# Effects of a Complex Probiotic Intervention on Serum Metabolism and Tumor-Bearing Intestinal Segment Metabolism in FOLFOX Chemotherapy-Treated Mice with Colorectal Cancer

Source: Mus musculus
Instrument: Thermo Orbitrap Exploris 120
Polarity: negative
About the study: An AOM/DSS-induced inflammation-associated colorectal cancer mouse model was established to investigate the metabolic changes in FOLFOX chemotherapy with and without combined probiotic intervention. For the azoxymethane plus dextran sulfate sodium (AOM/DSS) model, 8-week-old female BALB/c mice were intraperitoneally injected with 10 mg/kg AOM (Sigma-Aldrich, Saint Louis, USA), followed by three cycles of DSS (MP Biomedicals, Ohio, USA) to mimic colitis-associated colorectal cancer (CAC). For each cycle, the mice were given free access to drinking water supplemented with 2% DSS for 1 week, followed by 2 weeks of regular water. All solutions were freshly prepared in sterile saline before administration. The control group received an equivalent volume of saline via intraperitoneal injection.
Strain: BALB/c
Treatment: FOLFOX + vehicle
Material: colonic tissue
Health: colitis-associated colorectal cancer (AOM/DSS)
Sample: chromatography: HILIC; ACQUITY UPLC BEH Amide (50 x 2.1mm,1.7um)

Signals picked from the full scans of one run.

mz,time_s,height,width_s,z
946.674,70,9.3e4,6,3
639.000,70,8.9e4,6,-
114.991,70,8.8e4,4,-
1104.519,70,8.6e4,5,-
838.746,70,8.5e4,5,-
705.002,70,7.2e4,5,-
70.946,70,9.4e5,7,-
838.003,70,9.1e5,7,1
195.975,70,7.9e5,8,-
87.972,70,6.9e5,7,-
72.943,70,6.9e5,7,-
193.978,70,6.7e5,7,-
694.665,70,6.1e5,6,1
1052.012,70,5.6e5,7,1
838.669,70,5.6e5,7,3
1050.015,70,5.0e5,7,1
89.969,70,4.6e5,7,-
693.999,70,4.6e5,5,1
197.972,70,4.0e5,7,-
979.345,70,3.7e5,6,1
144.969,70,3.5e5,7,-
943.510,70,3.4e5,6,2
1050.681,70,3.4e5,7,3
980.011,70,3.3e5,7,1
783.003,70,3.3e5,4,1
945.507,70,3.3e5,6,2
499.655,70,3.0e5,3,-
329.481,70,2.8e5,6,-
462.988,70,2.8e5,5,-
837.504,70,2.6e5,6,-
1016.011,70,2.6e5,7,1
872.007,70,2.4e5,6,-
515.991,70,2.4e5,5,-
874.005,70,2.4e5,7,-
697.327,70,2.3e5,7,-
498.323,70,2.3e5,5,-
1014.681,70,2.3e5,6,-
784.335,70,2.3e5,7,-
692.668,70,2.3e5,7,-
498.989,70,2.3e5,7,-
356.981,70,2.2e5,5,-
978.013,70,2.2e5,6,-
1048.018,70,2.1e5,6,1
1014.014,70,2.1e5,7,-
640.330,70,2.1e5,5,-
676.997,70,2.1e5,6,-
1017.342,70,2.1e5,6,-
623.994,70,2.0e5,4,-
1016.677,70,2.0e5,7,-
677.662,70,2.0e5,3,-
355.983,70,2.0e5,5,-
660.661,70,1.9e5,5,-
926.342,70,1.9e5,5,-
802.669,70,1.9e5,4,-
927.008,70,1.8e5,5,-
640.996,70,1.8e5,5,-
642.327,70,1.8e5,6,-
944.676,70,1.8e5,5,3
497.657,70,1.7e5,6,-
802.002,70,1.7e5,7,-
785.666,70,1.7e5,5,-
1105.514,70,1.7e5,6,2
1033.680,70,1.7e5,7,-
409.984,70,1.7e5,7,-
464.985,70,1.7e5,7,-
463.986,70,1.6e5,5,-
248.979,70,1.6e5,5,-
303.978,70,1.5e5,7,-
658.664,70,1.5e5,6,-
840.667,70,1.5e5,7,3
383.483,70,1.5e5,2,-
489.489,70,1.5e5,5,-
642.993,70,1.5e5,4,-
1052.346,70,1.4e5,7,3
250.976,70,1.4e5,5,-
675.666,70,1.4e5,5,-
767.333,70,1.3e5,5,-
496.992,70,1.3e5,6,-
1056.007,70,1.3e5,7,-
382.484,70,1.3e5,4,-
460.990,70,1.3e5,7,-
517.322,70,1.3e5,3,-
942.677,70,1.3e5,3,3
983.339,70,1.3e5,7,-
246.981,70,1.3e5,7,-
490.488,70,1.2e5,5,-
407.987,70,1.2e5,6,-
500.985,70,1.2e5,5,-
639.665,70,1.2e5,3,-
786.998,70,1.2e5,6,-
1010.760,70,1.2e5,5,2
106.922,70,1.2e5,7,-
945.256,70,1.1e5,5,2
1055.343,70,1.1e5,6,-
127.943,70,1.1e5,5,-
1107.013,70,1.1e5,5,-
74.940,70,1.1e5,7,-
551.991,70,1.1e5,6,-
1013.351,70,1.1e5,5,-
800.006,70,1.0e5,6,-
